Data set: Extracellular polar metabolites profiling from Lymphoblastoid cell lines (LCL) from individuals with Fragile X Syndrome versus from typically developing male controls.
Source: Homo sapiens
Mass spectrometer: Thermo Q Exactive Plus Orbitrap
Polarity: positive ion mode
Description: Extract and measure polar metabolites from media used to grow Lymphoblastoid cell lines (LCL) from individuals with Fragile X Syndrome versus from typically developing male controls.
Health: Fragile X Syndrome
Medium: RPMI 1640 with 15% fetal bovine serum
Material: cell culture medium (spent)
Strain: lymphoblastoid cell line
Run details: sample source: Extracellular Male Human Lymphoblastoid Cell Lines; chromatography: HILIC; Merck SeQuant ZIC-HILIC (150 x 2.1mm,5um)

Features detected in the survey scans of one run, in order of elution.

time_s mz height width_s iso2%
594 146.154 6.4e4 61 -
595 104.141 3.3e5 13 -
595 97.056 6.1e4 16 -
595 392.881 4.5e4 26 -
597 120.966 8.5e4 42 -
597 185.165 7.2e4 17 -
597 285.200 5.0e4 68 -
598 380.857 1.9e5 32 -
598 388.180 7.6e4 35 -
598 381.951 6.0e4 32 -
598 171.153 5.7e4 23 -
598 178.086 4.6e4 36 -
600 291.118 4.1e5 14 -
600 273.107 1.0e5 10 -
600 182.084 7.0e4 20 -
601 104.124 1.4e5 12 -
601 104.090 1.0e5 13 -
601 298.092 8.6e4 12 -
601 173.128 8.3e4 17 -
601 75.094 7.3e4 138 -
601 922.272 7.2e4 13 -
601 334.933 6.1e4 42 -
601 159.157 4.6e4 9 -
602 228.086 1.6e5 13 -
602 109.064 1.3e5 24 -
602 104.123 1.2e5 23 -
602 104.091 1.1e5 24 -
602 217.118 1.0e5 14 -
602 240.924 8.3e4 26 -
602 305.134 8.2e4 13 -
602 259.956 7.2e4 39 -
602 102.055 5.7e4 44 -
602 103.087 5.0e4 16 -
602 170.081 4.9e4 19 -
602 209.033 3.7e4 12 -
604 300.891 1.1e5 49 -
604 182.081 8.4e4 19 -
604 402.839 8.0e4 33 -
604 170.117 6.5e4 19 -
604 137.071 6.0e4 57 -
604 281.938 5.0e4 39 -
604 185.184 5.0e4 42 -
605 262.906 3.3e5 51 -
605 278.909 1.3e5 23 -
605 131.053 7.8e4 13 -
605 163.098 7.3e4 44 -
605 158.081 5.6e4 33 -
605 242.102 4.8e4 9 -
605 215.157 4.2e4 12 -
607 291.129 3.9e5 12 -
607 124.041 1.2e5 30 -
607 277.139 7.5e4 16 -
607 322.873 7.3e4 36 -
607 333.140 5.8e4 9 -
607 152.082 5.5e4 55 -
607 122.097 5.5e4 67 -
607 165.102 4.4e4 42 -
607 83.050 4.2e4 36 -
608 291.166 1.9e5 13 -
608 382.865 1.2e5 49 -
608 104.142 1.1e5 6 -
608 317.131 1.1e5 12 -
608 198.017 5.3e4 92 -
608 260.196 5.2e4 9 -
608 278.880 5.0e4 33 -
610 912.793 8.6e4 9 -
610 300.983 7.8e4 65 -
610 126.066 7.2e4 81 -
610 267.062 7.0e4 16 -
610 414.863 5.3e4 16 -
610 272.258 4.5e4 16 -
610 119.090 3.5e4 15 -
611 309.165 1.2e5 13 -
611 379.915 9.7e4 61 -
611 121.040 3.9e4 16 -
611 123.068 3.7e4 16 -
611 283.122 3.1e4 15 -
613 139.098 1.1e5 26 -
613 232.118 1.0e5 14 -
613 130.097 6.8e4 32 -
613 153.138 4.4e4 39 -
614 156.149 5.4e4 73 -
614 108.081 5.2e4 35 -
614 107.061 3.6e4 73 -
615 266.109 7.9e4 29 -
615 120.102 5.6e4 31 -
615 114.105 4.7e4 68 -
615 136.062 4.0e4 65 -
617 234.077 1.1e5 58 -
617 901.797 6.1e4 10 -
617 912.863 5.8e4 10 -
617 358.233 4.6e4 67 -
617 162.112 4.4e4 63 -
617 162.076 4.0e4 25 -
617 135.080 3.2e4 7 -
618 427.094 5.8e4 10 -
618 110.097 4.4e4 57 -
618 124.938 3.7e4 26 -
618 107.071 3.5e4 7 -
618 153.066 3.0e4 31 -
620 277.103 2.4e5 12 -
620 74.095 9.9e4 49 -
620 124.076 6.9e4 49 -
620 233.124 6.6e4 10 -
620 299.084 3.9e4 7 -
621 442.146 3.3e5 15 -
621 370.073 1.3e5 10 -
621 487.204 7.6e4 13 -
621 425.993 6.0e4 12 -
621 709.513 4.1e4 65 -
621 209.033 3.7e4 22 -
621 206.190 2.9e4 10 -
623 295.093 1.5e5 13 -
623 464.128 9.1e4 13 -
623 213.159 4.2e4 70 -
623 137.082 3.8e4 71 -
624 168.069 2.3e5 13 -
624 182.084 4.6e4 20 -
624 195.113 4.2e4 22 -
624 130.154 3.8e4 20 -
624 133.086 3.6e4 16 -
624 212.084 3.4e4 16 -
624 134.071 3.4e4 7 -
626 84.081 2.8e5 38 -
626 140.082 1.5e5 64 -
626 201.984 1.5e5 17 -
626 339.264 1.3e5 58 -
626 179.118 1.1e5 47 -
626 166.097 3.9e4 68 -
626 167.118 3.7e4 19 -
626 136.112 3.2e4 12 -
626 157.170 3.0e4 26 -
627 129.139 1.1e5 19 -
627 124.041 1.0e5 20 -
627 428.275 1.0e5 159 -
627 89.108 5.4e4 33 -
627 303.920 4.9e4 32 -
627 245.947 4.8e4 16 -
627 103.087 4.5e4 44 -
627 201.160 3.1e4 31 -
629 134.117 9.8e4 57 -
629 201.972 7.2e4 36 -
629 186.912 5.3e4 28 -
629 148.087 3.6e4 51 -
629 244.896 3.1e4 12 -
630 164.930 3.0e5 42 -
630 220.925 9.3e4 29 -
630 128.082 6.7e4 64 -
630 284.888 5.6e4 32 -
630 192.050 5.4e4 12 -
630 138.066 5.4e4 77 -
630 98.984 4.7e4 67 -
630 93.045 4.6e4 29 -
630 143.118 4.0e4 60 -
630 241.179 3.5e4 20 -
630 689.209 3.4e4 16 -
631 180.102 4.6e4 36 -
631 485.289 4.5e4 128 -
631 221.149 4.5e4 7 -
631 502.315 3.3e4 13 -
631 96.056 2.5e4 10 -
633 130.123 1.8e5 31 -
633 403.425 8.3e4 22 -
633 203.139 7.2e4 10 -
633 160.097 4.0e4 39 -
633 174.112 3.1e4 28 -
633 112.039 2.8e4 13 -
634 128.954 2.1e5 31 -
634 175.119 5.1e4 39 -
634 119.090 4.1e4 48 -
634 263.013 3.2e4 13 -
634 340.883 3.0e4 13 -
636 223.954 4.3e4 19 -
636 136.112 3.5e4 95 -
636 326.143 3.4e4 9 -
636 168.138 3.2e4 50 -
636 206.138 2.8e4 16 -
637 204.147 1.8e5 15 -
637 247.140 8.0e4 16 -
637 147.113 7.4e4 12 -
637 133.097 7.4e4 19 -
637 912.862 7.1e4 22 -
637 141.983 5.7e4 58 -
637 276.155 4.9e4 9 -
637 144.927 4.5e4 22 -
637 149.082 3.3e4 17 -
637 175.131 2.9e4 10 -
637 236.149 2.9e4 44 -
637 154.123 2.8e4 9 -
639 158.129 2.2e5 20 -
639 709.933 9.4e4 20 -
639 172.108 7.9e4 19 -
639 83.086 4.7e4 74 -
639 91.095 3.6e4 33 -
639 210.196 3.4e4 68 -
639 198.124 2.7e4 16 -
640 76.076 1.2e5 38 -
640 138.102 4.9e4 58 -
640 188.107 3.3e4 16 -
640 79.022 2.8e4 16 -
642 124.041 1.0e5 22 -
642 262.897 6.9e4 6 -
642 127.123 6.6e4 91 -
642 828.087 5.1e4 15 -
642 262.139 3.8e4 9 -
642 169.097 3.1e4 42 -
642 167.107 2.7e4 16 -
643 140.118 3.3e5 22 -
643 710.076 1.0e5 9 -
643 182.085 4.1e4 26 -
643 202.107 3.9e4 133 -
643 186.112 3.7e4 57 -
643 197.128 3.7e4 26 -
643 126.103 3.4e4 23 -
643 188.129 3.4e4 15 -
643 172.146 3.1e4 17 -
643 134.071 3.1e4 13 -
643 86.084 2.7e4 23 -
645 284.196 2.6e5 133 -
645 284.869 4.8e4 25 -
646 267.173 2.7e5 29 -
646 285.963 1.6e5 25 -
646 709.790 9.7e4 12 -
646 828.420 7.1e4 12 -
646 196.064 6.7e4 22 -
646 212.084 6.1e4 25 -
646 161.096 5.0e4 179 -
646 169.133 4.6e4 58 -
646 388.180 3.7e4 19 -
646 710.362 3.6e4 13 -
646 75.103 3.3e4 15 -
647 214.099 7.3e4 26 -
647 257.153 6.1e4 19 -
647 309.111 4.9e4 17 -
647 548.938 4.8e4 20 -
647 206.152 4.3e4 10 -
647 140.037 4.1e4 19 -
647 267.062 3.6e4 19 -
649 166.014 3.4e5 25 -
649 452.064 1.4e5 19 -
649 183.965 5.1e4 29 -
649 252.144 3.9e4 51 -
649 123.092 3.5e4 29 -
649 206.190 3.5e4 44 -
649 130.154 3.0e4 31 -
649 759.220 2.7e4 12 -
650 475.140 5.6e4 16 -
650 212.104 5.3e4 19 -
650 595.089 5.2e4 17 -
650 213.094 4.9e4 26 -
650 526.943 4.1e4 15 -
650 215.094 4.0e4 22 -
650 237.945 3.8e4 20 -
650 190.093 3.7e4 13 -
650 240.142 3.2e4 22 -
650 196.126 2.8e4 32 -
652 332.115 2.2e5 16 -
652 210.079 6.0e4 16 -
652 249.071 4.5e4 10 -
652 191.086 4.5e4 13 -
652 268.176 3.6e4 22 -
652 715.037 3.4e4 15 -
652 309.127 3.3e4 36 -
652 130.032 3.1e4 74 -
652 126.074 2.5e4 16 -
653 244.023 5.0e4 20 -
653 179.126 3.7e4 44 -
653 154.123 2.9e4 55 -
653 113.112 2.8e4 19 -
655 205.154 3.3e5 23 -
655 428.988 1.3e5 22 -
655 91.123 9.7e4 16 -
655 238.943 3.1e4 20 -
656 202.997 9.2e4 23 -
656 184.064 6.3e4 17 -
656 258.110 6.1e4 32 -
656 137.983 6.0e4 13 -
656 236.947 5.5e4 22 -
656 503.867 3.0e4 15 -
656 279.969 2.7e4 9 -
658 309.039 2.8e5 22 -
658 277.974 6.2e4 22 -
658 314.268 3.1e4 47 -
658 153.066 2.3e4 41 -
659 572.014 7.0e4 19 -
659 102.055 4.0e4 69 -
659 502.315 2.6e4 22 -
659 663.452 1.8e4 16 -
661 74.102 2.6e4 20 -
662 164.128 2.4e5 26 -
662 306.081 2.0e5 10 -
662 405.912 6.6e4 20 -
662 260.076 4.2e4 9 -
662 200.128 2.0e4 16 -
663 142.938 2.2e5 31 -
663 262.887 1.8e5 28 -
663 147.113 9.1e4 16 -
663 382.836 4.0e4 22 -
663 87.100 3.3e4 73 -
663 286.237 3.0e4 44 -
663 160.097 2.8e4 18 -
663 158.912 2.4e4 9 -
663 205.086 2.3e4 28 -
665 164.920 2.3e5 9 -
665 224.979 4.9e4 7 -
665 215.016 3.3e4 7 -
665 206.067 2.9e4 38 -
665 195.138 2.7e4 20 -
665 195.113 2.5e4 17 -
665 107.049 2.4e4 13 -
665 74.103 1.8e4 19 -
666 291.975 7.4e4 18 -
666 262.897 5.6e4 9 -
666 88.079 3.9e4 19 -
666 256.030 2.9e4 13 -
666 163.123 2.2e4 18 -
668 289.980 1.8e5 18 -
668 331.007 1.2e5 16 -
668 290.977 5.3e4 15 -
668 311.962 3.1e4 15 -
668 297.056 3.1e4 15 -
668 205.004 2.6e4 13 -
668 181.014 2.5e4 29 -
669 203.006 1.3e5 18 -
669 236.998 1.3e5 18 -
669 124.041 1.1e5 39 -
669 186.912 5.4e4 13 -
669 333.002 4.6e4 12 -
669 197.128 3.2e4 15 -
669 281.938 2.5e4 12 -
669 186.944 2.4e4 10 -
669 232.169 2.3e4 18 -
671 262.906 1.4e5 34 -
671 382.865 2.9e4 18 -
671 131.053 2.4e4 6 -
671 365.105 2.4e4 19 -
671 153.138 2.3e4 28 -
671 153.091 2.2e4 9 -
672 74.098 1.5e5 9 -
672 132.077 1.1e5 16 -
672 223.954 5.3e4 10 -
672 300.891 4.4e4 16 -
672 284.888 4.1e4 12 -
672 238.952 3.2e4 16 -
672 180.904 2.9e4 9 -
672 108.081 2.9e4 31 -
672 182.081 2.7e4 31 -
672 322.873 2.6e4 7 -
672 242.907 2.4e4 7 -
674 164.930 2.5e5 16 -
674 261.120 3.5e4 34 -
674 298.187 3.0e4 9 -
674 190.050 2.8e4 15 -
674 122.006 2.8e4 15 -
674 258.939 2.4e4 15 -
674 146.117 2.3e4 18 -
674 120.972 2.2e4 6 -
675 142.948 3.7e5 108 -
675 128.954 2.8e5 18 -
675 236.957 8.0e4 19 -
675 201.972 5.8e4 18 -
675 237.954 5.0e4 19 -
675 144.927 4.6e4 20 -
675 300.983 2.2e4 12 -
677 403.425 3.1e4 15 -
677 164.107 2.4e4 48 -
677 113.060 2.3e4 22 -
678 138.055 1.9e5 31 -
678 308.975 3.9e4 13 -
678 165.067 3.5e4 34 -
680 309.973 2.8e4 7 -
680 110.097 2.3e4 7 -
681 286.993 4.7e4 13 -
681 275.025 4.7e4 41 -
681 104.037 3.1e4 18 -
682 138.055 2.0e5 29 -
682 144.065 6.4e4 118 -
682 760.218 2.4e4 28 -
682 168.102 2.2e4 18 -
684 116.090 4.0e5 7 -
684 233.149 5.1e4 20 -
684 197.044 3.9e4 35 -
684 131.090 3.0e4 7 -
684 122.060 2.6e4 76 -
685 179.091 4.4e4 19 -
685 313.175 3.7e4 105 -
685 385.145 3.6e4 15 -
685 178.058 3.1e4 31 -
685 196.060 2.3e4 19 -
687 116.066 2.3e5 7 -
687 133.091 1.6e5 9 -
687 275.095 1.0e5 48 -
687 116.065 9.1e4 15 -
687 145.097 5.4e4 131 -
687 145.027 4.6e4 22 -
687 79.022 3.6e4 67 -
687 190.156 3.2e4 15 -
687 610.183 2.5e4 19 -
687 663.451 2.3e4 9 -
687 495.181 2.2e4 13 -
